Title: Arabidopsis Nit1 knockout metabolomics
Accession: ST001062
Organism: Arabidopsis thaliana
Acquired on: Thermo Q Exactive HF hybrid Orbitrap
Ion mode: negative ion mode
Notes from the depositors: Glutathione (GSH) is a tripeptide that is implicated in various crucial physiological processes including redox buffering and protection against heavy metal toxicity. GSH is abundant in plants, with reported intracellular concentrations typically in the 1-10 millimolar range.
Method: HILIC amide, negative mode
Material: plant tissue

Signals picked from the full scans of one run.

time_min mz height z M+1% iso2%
1.35 139.0060 4.8e5 - - -
1.35 341.1793 4.5e5 - - -
1.35 291.0910 3.7e5 - - -
1.35 241.1080 3.3e5 - - -
1.36 177.0397 2.7e6 1 6 -
1.36 178.0172 2.3e6 - - -
1.36 279.0909 2.3e6 - - -
1.36 72.9918 1.9e6 - - -
1.36 82.9528 1.9e6 - - -
1.36 433.0569 1.2e6 - - -
1.36 295.1222 1.1e6 - - -
1.36 84.9499 6.7e5 - - -
1.36 159.0653 6.5e5 - - -
1.36 154.9976 5.8e5 - - -
1.36 115.0752 5.8e5 - - -
1.36 285.9788 5.3e5 - - -
1.36 419.0415 4.6e5 - - -
1.36 128.0089 3.9e5 - - -
1.36 231.0130 3.9e5 - - -
1.36 96.9588 3.6e5 - - -
1.36 240.0511 3.2e5 - - -
1.37 117.0181 4.2e6 - - -
1.37 389.1246 4.1e6 1 19 -
1.37 115.0025 4.1e6 1 4 -
1.37 244.0615 4.0e6 1 14 -
1.37 207.0117 3.9e6 - - -
1.37 99.0075 3.4e6 1 5 -
1.37 339.9965 2.8e6 1 9 13
1.37 297.1378 2.5e6 - - -
1.37 304.0829 2.4e6 1 18 -
1.37 129.0182 2.1e6 1 7 -
1.37 145.0132 1.9e6 - - -
1.37 429.1041 1.9e6 - - -
1.37 199.0065 1.9e6 - - -
1.37 210.0082 1.7e6 - - -
1.37 240.0191 1.7e6 - - -
1.37 281.1065 1.7e6 - - -
1.37 419.1352 1.6e6 1 27 -
1.37 142.9976 1.4e6 - - -
1.37 340.0594 1.4e6 - - -
1.37 111.0076 1.3e6 - - -
1.37 383.0987 9.9e5 - - -
1.37 116.0494 9.1e5 - - -
1.37 217.0615 8.0e5 - - -
1.37 327.9326 7.5e5 - - -
1.37 157.0133 6.7e5 - - -
1.37 71.0125 6.5e5 - - -
1.37 261.9804 6.5e5 - - -
1.37 361.0951 6.1e5 - - -
1.37 253.0466 6.0e5 - - -
1.37 342.0566 4.6e5 - - -
1.37 290.9953 4.5e5 - - -
1.37 84.0078 4.3e5 - - -
1.37 85.0282 4.0e5 - - -
1.37 256.0463 3.9e5 - - -
1.37 229.9949 3.7e5 - - -
1.37 203.0192 3.7e5 - - -
1.37 191.0191 3.5e5 - - -
1.37 156.0293 3.2e5 - - -
1.37 424.0181 2.9e5 - - -
1.37 193.0499 2.9e5 - - -
1.37 288.9994 2.8e6 - - -
1.37 95.0238 2.5e6 - - -
1.37 367.0784 1.3e6 - - -
1.37 144.0292 6.3e5 - - -
1.37 172.0971 6.0e5 - - -
1.37 419.0758 5.1e5 - - -
1.37 309.0946 3.6e5 - - -
1.38 128.9818 2.7e6 - - -
1.38 274.9838 2.4e6 - - -
1.38 325.9809 1.4e6 - - -
1.38 251.0408 7.7e5 - - -
1.38 207.0506 5.3e5 - - -
1.38 257.0667 4.6e5 1 10 -
1.38 276.9794 3.1e5 - - -
1.38 204.0509 3.0e5 - - -
1.39 132.8667 1.0e6 - - -
1.39 245.0302 7.1e5 1 11 -
1.39 281.0435 4.6e5 - - -
1.39 403.0463 4.2e5 - - -
1.39 359.0598 3.6e5 - - -
1.39 741.4729 3.1e6 1 45 -
1.39 743.4878 2.0e6 1 39 -
1.39 745.5033 9.3e5 1 38 -
1.39 308.0625 6.9e5 - - -
1.39 65.6861 4.7e5 - - -
1.39 747.5186 3.6e5 1 34 -
1.39 749.5353 3.1e5 1 46 -
1.40 654.1689 2.8e5 1 41 -
1.41 61.9870 4.0e6 - - -
1.41 418.0994 6.1e5 1 17 -
1.41 295.0823 4.9e5 1 15 -
1.41 308.0261 3.1e5 - - -
1.42 101.0232 1.2e6 1 5 -
1.42 352.0532 7.9e5 1 14 8
1.42 231.9315 7.0e5 - - -
1.42 415.0490 6.8e5 1 14 6
1.42 320.0624 6.3e5 1 15 -
1.42 73.0282 5.1e5 - - -
1.42 401.1091 4.1e5 1 20 -
1.42 719.4884 3.2e5 1 43 30
1.42 231.0144 1.6e6 1 9 -
1.42 115.0025 8.1e5 - - -
1.42 203.0192 7.9e5 1 7 -
1.42 111.0076 6.6e5 1 5 -
1.42 293.0435 6.0e5 - - -
1.42 388.0299 4.3e5 1 16 40
1.42 391.0805 3.9e5 1 14 30
1.42 371.0597 3.5e5 1 13 -
1.43 91.0024 1.7e6 1 3 -
1.43 142.9975 1.6e6 1 5 -
1.43 98.0235 1.0e6 1 5 -
1.43 116.9273 6.1e5 - - -
1.43 99.0075 5.1e5 - - -
1.43 112.9866 3.1e5 - - -
1.43 287.0022 3.1e5 - - -
1.44 302.0268 1.7e6 1 10 -
1.44 173.0083 1.7e6 1 7 -
1.44 277.1228 1.4e6 1 11 5
1.44 313.0997 8.2e5 1 11 29
1.44 165.0219 7.1e5 1 7 5
1.44 340.1185 6.2e5 1 10 -
1.44 153.0660 6.1e5 1 8 -
1.44 275.0080 3.0e5 1 9 31
1.45 98.0235 1.1e6 1 5 -
1.46 68.9944 7.4e5 - - -
1.47 126.9039 4.6e5 - - -
1.48 113.0232 1.3e6 1 5 -
1.48 115.9196 7.1e5 - - -
1.48 116.9274 6.8e5 - - -
1.49 101.9325 3.1e5 1 6 5
1.50 111.0440 4.4e6 1 7 -
1.50 61.9870 3.6e6 - - -
1.50 257.8193 4.5e5 - - -
1.50 329.0517 4.4e5 1 12 -
1.51 100.9324 2.6e6 - - -
1.51 117.0546 2.5e6 1 5 -
1.51 144.0445 9.1e5 - - -
1.51 144.9224 7.6e5 - - -
1.51 157.0497 5.2e5 1 8 -
1.51 255.8222 4.8e5 - - -
1.51 214.0129 4.0e5 - - -
1.51 138.0550 3.1e5 1 9 -
1.51 223.0221 3.0e5 - - -
1.51 114.0371 3.0e5 - - -
1.51 134.8936 2.7e5 - - -
1.52 208.9854 1.2e6 1 7 33
1.52 165.0185 6.6e5 1 9 -
1.53 210.0083 6.6e5 1 6 11
1.53 173.0812 4.8e5 1 11 -
1.53 303.9910 2.9e5 1 9 48
1.53 331.0101 2.7e5 - - -
1.54 173.0196 6.4e5 1 5 -
1.55 137.0234 2.1e6 1 8 -
1.55 99.0439 5.6e5 - - -
1.55 83.0238 4.5e5 - - -
1.55 143.0340 4.1e5 - - -
1.56 145.0497 1.3e6 1 6 -
1.57 161.0447 3.8e5 1 8 6
1.59 99.0075 4.1e5 - - -
1.60 164.0201 1.8e6 - - -
1.60 197.8074 1.0e6 - - -
1.60 195.8103 8.6e5 - - -
1.60 83.0238 7.9e5 1 4 -
1.60 72.9918 7.5e5 - - -
1.60 151.0391 4.1e5 1 8 -
1.60 117.0182 3.2e5 - - -
1.60 100.0028 4.7e5 - - -
1.62 61.9870 3.5e6 - - -
1.62 128.0342 2.0e6 - - -
1.62 205.0349 1.4e6 1 7 -
1.62 235.9967 9.2e5 1 8 30
1.62 83.0238 8.6e5 1 4 -
1.62 99.0075 4.7e5 - - -
1.62 199.8045 4.7e5 - - -
1.62 101.0232 4.0e5 - - -
1.63 184.0609 3.0e6 1 9 -
1.63 134.8641 2.8e6 - - -
1.63 226.0033 1.4e6 1 5 14
1.63 82.9529 5.8e5 - - -
1.63 315.0295 3.4e5 1 34 -
1.64 186.1129 5.5e5 1 12 -
1.64 108.9344 4.3e5 - - -
1.64 101.0232 3.5e5 - - -
1.65 136.8618 3.0e6 - - -
1.65 232.7637 1.5e6 - - -
1.65 180.9228 1.1e6 - - -
1.65 234.7613 9.7e5 - - -
1.65 230.7661 8.2e5 - - -
1.65 182.9206 7.1e5 - - -
1.65 155.8732 4.8e5 - - -
1.65 223.7980 4.6e5 1 23 54
1.65 138.8591 4.3e5 - - -
1.65 236.7588 3.3e5 - - -
1.65 123.9010 2.8e5 - - -
1.66 98.9056 1.1e6 - - -
1.66 100.9038 4.1e5 - - -
1.66 221.8002 3.4e5 - - -
1.67 100.9324 9.1e5 - - -
1.67 169.8332 7.0e5 - - -
